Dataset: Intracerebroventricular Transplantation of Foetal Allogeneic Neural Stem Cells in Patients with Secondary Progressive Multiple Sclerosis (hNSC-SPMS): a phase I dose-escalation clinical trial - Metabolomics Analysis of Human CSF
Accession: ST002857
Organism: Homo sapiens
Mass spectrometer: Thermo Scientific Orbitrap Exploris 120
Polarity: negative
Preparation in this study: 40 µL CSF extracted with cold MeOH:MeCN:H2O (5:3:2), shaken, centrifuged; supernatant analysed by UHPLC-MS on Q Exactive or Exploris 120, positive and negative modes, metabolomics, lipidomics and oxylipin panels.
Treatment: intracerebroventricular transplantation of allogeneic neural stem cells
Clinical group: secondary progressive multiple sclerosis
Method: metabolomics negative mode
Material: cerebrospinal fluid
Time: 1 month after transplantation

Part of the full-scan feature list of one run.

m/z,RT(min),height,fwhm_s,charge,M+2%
585.5285,3.75,1.1e5,2,-,-
819.1367,3.75,1.1e5,2,1,-
337.2361,3.75,1.1e5,1,-,-
163.0614,3.75,1.1e5,2,-,-
140.9861,3.75,1.0e5,3,-,-
609.1995,3.75,9.9e4,2,-,-
171.0663,3.75,9.2e4,3,-,-
418.2996,3.75,8.9e4,1,-,-
175.0612,3.75,8.4e4,2,-,-
371.1202,3.75,8.1e4,2,-,-
185.0819,3.75,8.0e4,3,-,-
501.0868,3.75,7.8e4,2,-,-
631.2465,3.75,7.6e4,2,-,-
669.2984,3.75,7.1e4,2,-,-
189.0768,3.75,6.1e4,1,-,-
103.0401,3.76,1.0e6,1,-,-
645.1304,3.76,5.7e5,4,1,69
669.1750,3.76,5.1e5,2,1,37
103.0037,3.76,3.1e5,3,-,-
94.9251,3.76,2.3e5,3,-,-
241.2173,3.76,2.2e5,14,-,-
149.0608,3.76,2.1e5,5,-,-
803.1607,3.76,1.8e5,3,-,-
185.0431,3.76,1.5e5,2,-,-
202.0469,3.76,1.4e5,1,-,-
237.0985,3.76,1.3e5,4,-,-
117.0557,3.76,1.3e5,4,-,-
818.5919,3.76,1.3e5,2,1,-
207.1058,3.76,1.2e5,3,-,-
102.0196,3.76,1.2e5,2,-,-
351.2209,3.76,1.1e5,2,-,-
341.1091,3.76,1.1e5,1,-,-
187.0725,3.76,1.0e5,2,-,-
954.1235,3.76,1.0e5,4,-,-
179.0561,3.76,9.8e4,2,-,-
201.0769,3.76,9.7e4,3,-,-
720.1498,3.76,9.6e4,2,-,-
187.0612,3.76,9.4e4,3,-,-
703.5981,3.76,9.2e4,2,-,-
403.2887,3.76,8.6e4,3,-,-
156.0013,3.76,7.3e4,1,-,-
357.0138,3.76,7.2e4,2,-,-
730.1421,3.76,7.0e4,2,-,-
688.5812,3.76,6.2e4,2,-,-
519.3907,3.76,7.3e5,3,1,-
593.1224,3.76,5.6e5,6,1,24
232.9246,3.76,3.1e5,1,-,-
116.9725,3.76,2.9e5,3,-,-
147.9465,3.76,2.8e5,9,-,-
179.0350,3.76,2.7e5,2,-,-
92.9280,3.76,2.7e5,3,-,-
117.0193,3.76,1.9e5,2,-,-
116.0353,3.76,1.7e5,1,-,-
820.6073,3.76,1.6e5,2,1,-
401.1301,3.76,1.5e5,1,-,-
536.3808,3.76,1.5e5,2,-,-
131.0350,3.76,1.4e5,4,-,-
149.9447,3.76,1.4e5,9,-,-
671.1185,3.76,1.4e5,2,-,-
103.9567,3.76,1.1e5,9,-,-
705.0970,3.76,1.1e5,3,1,74
72.9931,3.76,9.4e4,2,-,-
403.3248,3.76,9.3e4,4,-,-
547.4224,3.76,8.9e4,2,-,-
276.0578,3.76,7.6e4,1,-,-
521.1373,3.77,1.4e6,19,1,22
221.8005,3.77,4.1e5,2,-,-
655.1592,3.77,3.3e5,3,1,32
846.6229,3.77,2.7e5,2,1,-
160.9355,3.77,2.6e5,3,-,-
165.0194,3.77,2.5e5,7,-,-
446.0844,3.77,2.2e5,7,-,-
161.9136,3.77,1.8e5,2,-,-
201.9061,3.77,1.4e5,2,-,-
132.9002,3.77,1.0e5,4,-,-
535.1350,3.77,1.0e5,5,-,-
377.0855,3.77,9.8e4,1,-,-
137.8919,3.77,9.2e4,2,-,-
311.0993,3.77,9.1e4,5,-,-
361.2595,3.77,8.8e4,9,-,-
687.5784,3.77,8.4e4,4,-,-
137.0357,3.77,8.4e4,2,-,-
653.1434,3.77,8.2e4,4,-,-
465.1094,3.77,7.8e4,9,-,-
684.1727,3.77,7.1e4,2,-,-
223.7984,3.77,3.5e5,2,1,66
214.8329,3.77,3.1e5,1,-,-
167.8367,3.77,2.8e5,1,-,-
871.6910,3.77,2.5e5,2,1,-
212.8347,3.77,2.4e5,5,-,-
169.8336,3.77,2.2e5,1,-,-
171.8321,3.77,8.4e4,1,-,-
104.9539,3.77,6.2e4,2,-,-
180.9568,3.77,6.2e4,1,-,-
170.8333,3.77,1.9e5,1,-,-
145.0506,3.77,1.6e5,4,-,-
168.8362,3.77,1.2e5,2,-,-
223.0823,3.77,1.1e5,29,-,-
187.0976,3.78,2.4e5,3,-,-
173.0819,3.78,2.1e5,3,-,-
208.9346,3.78,2.0e5,2,-,-
272.8833,3.78,1.7e5,2,-,-
245.8451,3.78,1.2e5,2,-,-
247.8429,3.78,1.2e5,2,-,-
210.9315,3.78,9.6e4,2,-,-
403.2702,3.78,8.0e4,7,-,-
249.8406,3.78,6.3e4,1,-,-
136.8633,3.78,1.7e5,2,-,-
202.0263,3.78,1.2e5,1,-,-
121.9441,3.78,7.5e4,2,-,-
156.9124,3.78,6.2e4,3,-,-
201.0255,3.79,1.1e6,1,1,15
234.9758,3.79,5.9e5,2,-,-
217.0031,3.79,5.8e5,1,-,-
235.9737,3.79,4.2e5,2,-,-
146.9660,3.79,3.8e5,1,-,-
223.0207,3.79,2.7e5,2,-,-
115.0401,3.79,2.4e5,10,-,-
236.9713,3.79,2.2e5,2,-,-
305.0232,3.79,1.9e5,4,-,-
187.0099,3.79,1.7e5,1,-,-
119.9470,3.79,1.7e5,3,-,-
174.0020,3.79,1.6e5,1,-,-
291.0075,3.79,1.2e5,1,-,-
283.0287,3.79,1.1e5,1,-,-
171.0275,3.79,9.4e4,2,-,-
209.0043,3.79,9.2e4,1,-,-
202.9874,3.79,8.2e4,1,-,-
146.9830,3.79,7.6e4,1,-,-
157.0118,3.79,6.7e4,1,-,-
387.0263,3.79,6.6e4,1,-,-
124.0016,3.79,6.2e4,2,-,-
507.1216,3.79,4.6e5,10,-,-
156.9909,3.79,3.2e5,2,-,-
143.0714,3.79,1.4e5,9,-,-
297.2436,3.79,1.1e5,6,-,-
142.9752,3.79,6.8e4,2,-,-
196.9015,3.80,5.4e5,2,-,-
171.1027,3.80,3.3e5,4,-,-
157.0870,3.80,2.5e5,5,-,-
269.2122,3.80,2.0e5,6,1,-
185.1183,3.80,1.6e5,3,-,-
343.2125,3.80,8.1e4,1,-,-
315.1813,3.80,7.0e4,2,-,-
173.1183,3.80,6.6e4,2,-,-
187.1339,3.80,6.4e4,3,-,-
200.8929,3.80,1.2e6,1,-,-
277.8744,3.80,5.4e5,1,-,-
118.9244,3.80,4.1e5,1,-,-
176.9493,3.80,3.0e5,2,-,-
122.9695,3.80,1.9e5,1,-,-
242.1761,3.80,1.4e5,1,-,-
174.9536,3.80,8.2e4,1,-,-
199.1340,3.80,7.6e4,4,-,-
100.9676,3.80,7.3e4,1,-,-
136.8917,3.81,1.1e6,3,-,-
98.9720,3.81,9.8e5,2,-,-
178.9449,3.81,4.9e5,2,-,-
135.8948,3.81,3.7e5,2,-,-
278.8706,3.81,3.6e5,1,-,-
180.9406,3.81,2.9e5,1,-,-
96.9763,3.81,1.9e5,2,-,-
132.9002,3.81,1.6e5,3,-,-
156.9973,3.81,1.6e5,2,-,-
213.1496,3.81,1.4e5,2,-,-
202.9289,3.81,1.3e5,2,-,-
122.0724,3.81,1.2e5,3,-,-
311.1687,3.81,1.1e5,2,-,-
158.9931,3.81,1.1e5,2,-,-
416.8145,3.81,1.1e5,1,-,-
436.8205,3.81,9.9e4,1,-,-
320.8804,3.81,8.2e4,1,-,-
161.9136,3.81,7.1e4,1,-,-
516.9559,3.81,6.3e4,1,-,-
279.8704,3.81,6.1e4,1,-,-
96.9601,3.81,1.2e6,2,-,-
236.9160,3.81,3.0e5,2,-,-
354.8518,3.81,2.9e5,2,1,48
238.9121,3.81,2.3e5,2,-,-
290.9032,3.81,1.7e5,1,-,-
137.8919,3.81,1.4e5,2,-,-
316.8899,3.81,1.2e5,3,-,-
292.8997,3.81,1.1e5,2,-,-
260.8734,3.81,1.0e5,1,-,-
216.9094,3.81,1.0e5,1,-,-
238.8915,3.81,9.3e4,2,-,-
173.0091,3.81,8.8e4,2,-,-
240.9080,3.81,8.7e4,2,-,-
318.8848,3.81,8.5e4,1,-,-
372.8624,3.81,8.1e4,1,-,-
258.9178,3.81,6.9e4,2,-,-
352.8562,3.82,2.6e5,2,1,-
143.1078,3.82,1.0e5,5,-,-
340.7960,3.82,8.3e4,3,-,-
325.1844,3.82,7.7e4,2,-,-
236.8786,3.82,7.1e4,5,-,-
317.9222,3.82,7.0e4,2,-,-
256.9224,3.82,6.4e4,2,-,-
241.1809,3.82,6.3e4,2,-,-
257.1758,3.82,4.9e5,1,-,-
